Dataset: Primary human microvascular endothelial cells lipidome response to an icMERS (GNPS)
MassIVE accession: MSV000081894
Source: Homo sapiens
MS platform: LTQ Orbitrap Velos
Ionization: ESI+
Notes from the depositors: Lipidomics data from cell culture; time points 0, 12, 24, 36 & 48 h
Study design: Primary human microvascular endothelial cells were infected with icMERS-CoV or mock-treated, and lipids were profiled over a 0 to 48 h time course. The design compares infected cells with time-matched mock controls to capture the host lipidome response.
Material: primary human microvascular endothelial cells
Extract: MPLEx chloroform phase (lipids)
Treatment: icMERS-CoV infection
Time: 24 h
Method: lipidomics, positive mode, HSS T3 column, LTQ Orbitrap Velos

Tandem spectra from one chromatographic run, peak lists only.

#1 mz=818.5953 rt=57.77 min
184.073 86
550.406 12
631.693 4
632.900 7
633.689 77
635.580 2
647.492 2
676.625 2
677.664 26
758.747 3
759.672 100
760.673 3
775.618 8

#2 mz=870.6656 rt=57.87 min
95.085 4
109.101 2
124.999 2
184.073 55
307.262 67
309.278 100

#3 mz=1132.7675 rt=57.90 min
309.345 4
610.742 3
628.624 68
646.555 13
720.777 8
721.692 7
735.781 2
790.739 8
808.676 6
952.876 17
970.794 20
1021.031 2
1114.860 100

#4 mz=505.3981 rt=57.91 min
109.093 7
111.149 3
123.164 7
125.157 7
137.123 4
165.174 6
169.163 4
211.205 3
221.185 4
225.277 6
235.199 7
253.276 3
266.291 6
267.264 9
277.251 4
281.264 6
295.315 6
309.375 6
323.384 5
361.379 3
363.318 3
379.438 7
393.300 12
403.452 4
407.446 6
409.493 3
431.517 3
435.534 3
445.505 7
447.462 6
449.506 11
459.428 3
469.529 10
486.841 6
487.517 100
488.530 10

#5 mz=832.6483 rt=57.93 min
124.999 3
146.981 10
184.073 100
246.089 3
269.246 11
309.278 12
627.534 3
649.513 22
773.498 4

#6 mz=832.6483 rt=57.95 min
184.054 13
269.286 6
309.275 11
646.816 2
647.686 16
649.664 11
691.669 10
747.862 9
773.612 100
774.690 12
789.672 9
814.788 6
815.802 4

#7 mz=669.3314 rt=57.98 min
277.289 10
295.253 68
295.914 2
340.015 25
613.484 6
650.063 3
650.990 11
652.243 100

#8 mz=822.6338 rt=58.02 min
184.069 100
185.041 5
508.478 2
639.622 9
681.637 13
763.609 53

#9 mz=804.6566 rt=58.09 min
95.085 2
102.127 3
109.100 2
124.999 3
146.981 3
164.008 3
184.073 100
185.076 27
186.077 25
187.081 5
387.287 2
619.567 7
663.528 5
745.519 2

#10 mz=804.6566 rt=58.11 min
184.074 9
185.120 3
186.064 3
417.390 2
418.332 4
419.417 2
420.458 2
444.360 5
605.587 7
619.640 100
635.583 4
663.731 37
664.612 2
703.664 2
745.547 13
746.689 40
761.662 7
762.667 3
769.756 2
786.752 9
787.807 6

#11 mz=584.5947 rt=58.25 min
214.186 2
228.239 3
242.263 3
256.310 4
270.284 3
284.305 7
296.346 36
299.325 8
312.340 4
328.344 3
438.516 2
440.461 6
450.552 7
454.459 15
464.553 7
466.557 4
468.493 17
478.549 3
482.531 19
492.694 2
496.553 20
506.617 3
508.602 2
522.581 4
524.600 12
528.391 6
529.388 4
538.573 8
548.609 4
550.700 3
566.611 100
567.369 4

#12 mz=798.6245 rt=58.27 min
184.063 100
185.071 19
186.078 5
414.298 3
657.646 13
675.590 6
738.660 4
739.632 4
755.610 52

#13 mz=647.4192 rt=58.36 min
423.171 5
479.232 33
535.286 64
535.354 28
591.356 100
647.421 73

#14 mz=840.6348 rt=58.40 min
184.071 74
185.039 19
186.059 7
655.690 100
781.781 2

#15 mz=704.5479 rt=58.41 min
184.092 4
227.213 8
283.265 2
311.375 13
313.307 9
314.327 11
315.378 6
339.334 14
340.346 25
341.308 16
364.309 69
365.321 100
366.296 54
390.324 38
391.323 63
392.291 45
393.297 3
394.352 2
563.597 95
685.773 7
686.635 51
687.624 2

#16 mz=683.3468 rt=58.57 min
291.268 13
309.309 81
340.041 23
535.514 2
537.659 3
552.677 5
627.625 11
664.648 6
666.225 100

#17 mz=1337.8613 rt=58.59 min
408.352 5
457.669 8
504.660 7
566.755 15
568.811 8
614.441 4
629.993 4
630.783 50
648.594 5
690.417 4
709.679 7
744.729 12
768.712 22
770.680 38
772.657 59
774.816 19
792.780 4
797.741 15
798.720 12
800.578 21
801.847 6
851.785 6
954.968 47
971.507 33
972.267 8
973.194 27
1046.965 4
1114.106 4
1116.995 87
1134.171 13
1134.906 36
1175.686 9
1181.743 7
1277.854 9
1306.169 12
1320.022 100

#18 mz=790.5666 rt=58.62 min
184.059 89
185.155 20
186.070 6
605.592 100

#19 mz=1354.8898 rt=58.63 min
325.224 3
353.274 3
566.582 8
567.727 5
568.623 6
665.725 4
721.262 3
746.651 13
762.768 5
770.830 30
771.769 20
772.862 5
785.997 7
786.744 24
787.720 41
788.726 100
789.669 70
790.765 4
797.776 5
801.819 2
812.728 3
813.797 3
826.941 3
834.603 2
913.993 4
914.783 3
937.860 4
968.129 3
1059.614 2
1093.917 3
1166.749 3
1179.225 2
1192.369 3
1236.220 4
1325.008 4
1336.787 2

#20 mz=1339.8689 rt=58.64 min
552.688 5
568.760 5
632.658 2
720.669 2
746.601 5
760.823 2
762.837 3
772.774 100
773.955 16
774.830 6
788.738 15
789.450 4
800.816 6
801.892 3
852.070 2
910.926 3
973.634 3
1025.785 2
1036.416 4
1099.251 3
1117.808 7
1118.837 7
1131.584 8
1136.186 3
1137.096 4
1178.053 4
1210.533 2
1321.988 8

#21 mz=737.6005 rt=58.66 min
184.047 8
185.128 4
198.218 11
283.234 11
308.321 2
316.197 10
340.333 100
366.354 9
368.357 8
422.482 6
481.342 83
540.458 29
613.505 3
662.543 67
705.630 4
719.597 7
720.549 7

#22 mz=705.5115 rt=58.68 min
184.065 39
340.362 2
342.340 2
364.316 3
365.328 6
366.313 5
367.302 7
392.385 5
393.448 5
563.527 11
564.685 17
565.616 100
647.603 9
648.572 6
649.527 4
650.510 7
661.449 28
671.708 4
687.697 4
688.742 15
689.715 11

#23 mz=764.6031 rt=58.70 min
184.067 100
185.033 27
186.048 11
378.325 2

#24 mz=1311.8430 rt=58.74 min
524.719 2
534.342 2
566.682 15
744.686 2
746.702 100
748.511 2
762.646 3
772.762 19
773.751 5
774.773 4
788.724 18
928.995 2
946.865 2
1091.005 2
1108.867 6
1281.144 2
1294.009 4
1294.810 3

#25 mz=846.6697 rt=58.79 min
184.019 65
309.368 2
526.511 2
564.400 3
660.779 6
661.656 56
663.674 2
705.651 100
786.602 5
787.712 19
788.681 37
811.700 3
828.780 6
829.656 3

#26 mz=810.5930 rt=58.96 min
146.981 49
184.073 100
440.482 4
605.549 27
627.530 67
751.522 50
810.596 36

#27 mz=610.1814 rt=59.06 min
147.065 7
149.045 24
167.055 3
221.084 45
225.043 4
239.095 13
266.999 22
281.051 29
285.009 41
299.061 21
326.965 5
344.976 7
355.069 100
356.070 2
400.984 23
415.036 10
418.994 7

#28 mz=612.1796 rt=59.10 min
147.065 7
149.044 24
151.041 5
167.055 3
221.084 42
222.084 10
223.080 17
225.043 3
239.094 12
240.094 3
241.091 5
264.268 7
266.998 13
267.999 4
268.995 8
281.050 18
282.051 9
283.047 15
285.009 23
286.009 10
287.006 21
299.061 14
300.061 5
301.058 12
328.961 3
344.973 3
346.974 4
355.069 60
356.069 38
357.066 100
400.984 6
401.984 6
402.982 20
417.033 14
420.991 7
491.050 3

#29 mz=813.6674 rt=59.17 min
184.098 100
185.061 19
186.102 5
628.694 2
753.749 5
754.632 5
794.933 3
795.833 15

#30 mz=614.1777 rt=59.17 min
149.044 26
151.041 12
221.084 30
222.084 15
223.080 30
224.083 5
239.094 9
241.090 9
264.268 6
266.997 7
267.998 6
268.994 10
281.050 9
282.049 7
283.047 24
284.048 6
285.009 11
285.045 8
286.009 9
287.006 27
288.005 8
289.005 7
299.060 7
300.062 5
301.058 16
355.069 21
356.070 26
357.066 100
358.067 46
359.064 60
402.981 15
403.981 10
404.979 19
417.034 6
418.033 6
419.031 10

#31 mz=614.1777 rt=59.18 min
221.054 3
222.126 3
223.125 3
269.093 3
283.026 6
285.132 2
355.068 16
356.118 24
357.081 100
358.099 42
359.059 67
359.756 3
373.149 4
374.235 2
375.106 5
557.441 3
581.222 14
597.059 10

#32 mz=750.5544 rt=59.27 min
184.105 29
185.071 4
266.290 4
361.309 24
364.289 72
365.404 3
368.411 3
386.364 5
387.304 31
390.317 76
392.255 10
393.353 5
412.344 4
457.407 3
485.396 3
565.647 7
580.659 4
606.772 6
607.637 37
608.566 17
609.624 100
610.247 6
625.612 7
626.702 4
627.754 13
645.860 5
652.538 5
663.563 79
664.578 12
689.099 3
692.883 7
707.616 69
714.994 3
715.723 6
732.594 39
733.758 16

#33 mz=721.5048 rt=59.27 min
124.999 2
184.073 100
185.076 21
186.078 6
495.263 4
551.325 7
581.539 12
607.390 4

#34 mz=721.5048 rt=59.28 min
184.072 56
185.031 11
186.057 3
579.624 13
580.685 41
581.585 100
607.447 3
663.467 56
664.265 2
704.718 3
705.652 8

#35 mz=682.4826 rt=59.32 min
165.194 2
181.216 3
187.110 3
205.170 4
231.238 2
273.292 3
339.401 2
368.388 4
409.313 12
411.416 12
439.440 2
446.532 2
463.702 4
465.258 4
491.835 4
510.209 3
541.474 2
549.535 21
552.365 3
569.707 4
581.659 9
604.557 3
615.467 3
621.146 4
624.658 3
626.359 19
629.554 2
636.517 2
640.933 4
646.938 3
647.747 17
652.784 2
664.745 61
665.659 100
666.661 4
673.612 10

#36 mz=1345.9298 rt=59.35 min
384.379 4
638.713 28
656.616 70
664.537 12
665.747 12
762.738 30
790.435 10
818.831 34
902.043 7
909.690 5
980.876 29
1020.200 4
1021.295 7
1101.624 5
1142.925 100
1184.133 9
1200.897 6
1269.591 5
1310.463 6
1327.999 12
1329.063 14

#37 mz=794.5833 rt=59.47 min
184.029 34
185.000 2
404.254 3
405.325 4
607.790 2
609.636 5
613.804 3
652.652 9
653.608 100
734.579 7
735.653 11
750.492 8
751.592 12

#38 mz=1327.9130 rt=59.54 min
327.212 2
328.146 2
383.300 2
439.257 7
440.202 6
495.327 26
496.339 25
497.355 9
551.413 20
552.373 22
553.410 10
607.474 22
608.507 39
609.497 13
663.556 64
664.557 100
665.540 60

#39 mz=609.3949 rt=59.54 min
221.125 2
281.061 3
355.120 70
371.155 3
496.370 3
497.318 7
551.546 2
552.504 27
553.413 100
577.152 4
593.071 2

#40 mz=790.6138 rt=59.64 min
184.070 37
185.061 10
186.057 4
406.334 4
605.557 100
606.203 3
